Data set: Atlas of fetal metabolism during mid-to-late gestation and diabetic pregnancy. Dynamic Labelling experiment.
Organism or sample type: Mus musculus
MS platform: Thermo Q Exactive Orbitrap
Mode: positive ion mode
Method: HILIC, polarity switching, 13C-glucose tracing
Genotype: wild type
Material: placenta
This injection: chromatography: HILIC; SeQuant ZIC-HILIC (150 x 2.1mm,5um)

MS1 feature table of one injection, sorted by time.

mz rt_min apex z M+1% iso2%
128.107 10.79 9.0e3 - - -
154.969 10.79 8.2e3 - - -
147.029 10.79 8.0e3 - - -
642.152 10.79 7.2e3 - - -
193.034 10.79 6.3e3 - - -
173.128 10.79 5.6e3 - - -
483.990 10.84 4.0e4 - - -
369.248 10.84 2.5e4 - - -
185.128 10.84 2.4e4 2 24 -
505.972 10.84 1.6e4 - - -
207.134 10.84 1.1e4 - - -
656.065 10.84 7.0e3 - - -
171.120 10.84 3.9e3 - - -
628.064 10.90 8.6e4 1 28 17
650.046 10.90 3.8e4 1 25 -
612.102 10.90 3.2e4 - - -
609.092 10.90 3.1e4 1 33 21
70.066 10.90 2.1e4 - - -
152.056 10.90 2.1e4 - - -
344.184 10.90 1.7e4 - - -
631.074 10.90 1.6e4 1 50 -
634.084 10.90 1.4e4 - - -
155.079 10.90 1.4e4 - - -
97.076 10.90 7.6e3 - - -
134.094 10.90 5.8e3 - - -
194.077 10.90 5.7e3 - - -
357.248 10.95 7.6e4 1 18 -
179.128 10.95 7.1e4 2 19 -
163.107 10.95 2.7e4 - - -
404.174 10.95 2.3e4 - - -
177.061 10.95 9.0e3 - - -
202.647 10.95 8.9e3 - - -
653.056 10.95 7.7e3 - - -
157.086 10.95 4.0e3 - - -
322.992 11.01 7.4e4 1 17 13
362.984 11.01 4.2e4 1 18 -
341.002 11.01 2.7e4 - - -
326.002 11.01 2.3e4 - - -
329.012 11.01 2.0e4 - - -
365.994 11.01 9.7e3 - - -
266.966 11.01 7.9e3 - - -
440.961 11.01 6.2e3 - - -
400.968 11.01 5.8e3 - - -
229.154 11.01 5.8e3 - - -
127.039 11.01 4.6e3 - - -
316.187 11.01 4.1e3 - - -
384.966 11.06 1.6e4 - - -
72.081 11.06 1.5e4 - - -
112.109 11.06 1.2e4 - - -
369.004 11.06 1.0e4 - - -
406.947 11.06 8.5e3 - - -
246.180 11.06 4.6e3 - - -
328.074 11.17 5.3e4 - - -
164.930 11.17 4.4e4 - - -
306.092 11.17 2.5e4 - - -
263.087 11.17 1.7e4 - - -
188.139 11.17 7.4e3 - - -
246.921 11.17 7.1e3 - - -
344.048 11.17 6.7e3 - - -
539.160 11.17 4.3e3 - - -
115.964 11.17 4.0e3 - - -
118.068 11.17 4.0e3 - - -
151.086 11.17 3.5e3 - - -
529.983 11.17 2.9e3 - - -
372.215 11.23 8.3e4 1 13 -
183.110 11.23 6.5e4 - - -
84.081 11.23 5.7e4 - - -
98.097 11.23 4.2e4 - - -
116.107 11.23 3.6e4 - - -
205.092 11.23 3.3e4 - - -
162.125 11.23 2.8e4 - - -
143.118 11.23 2.4e4 - - -
242.907 11.23 1.0e4 - - -
185.990 11.23 7.8e3 - - -
256.983 11.23 5.8e3 - - -
198.943 11.23 5.6e3 - - -
380.893 11.23 5.0e3 - - -
395.918 11.23 4.2e3 - - -
371.603 11.28 3.3e4 - - -
742.199 11.28 3.0e4 - - -
306.074 11.28 2.0e4 - - -
328.057 11.28 1.1e4 - - -
243.157 11.28 7.6e3 - - -
266.914 11.28 5.8e3 - - -
277.157 11.28 5.8e3 - - -
242.157 11.28 3.8e3 - - -
142.948 11.34 5.2e4 - - -
318.938 11.34 1.4e4 - - -
382.875 11.34 1.3e4 - - -
556.099 11.34 1.2e4 - - -
138.068 11.34 1.1e4 - - -
166.975 11.34 9.4e3 - - -
124.059 11.34 8.1e3 - - -
617.104 11.34 8.1e3 - - -
300.927 11.34 7.6e3 - - -
302.916 11.34 6.6e3 - - -
180.904 11.34 6.5e3 - - -
400.886 11.34 6.2e3 - - -
303.902 11.34 4.2e3 - - -
300.884 11.34 4.1e3 - - -
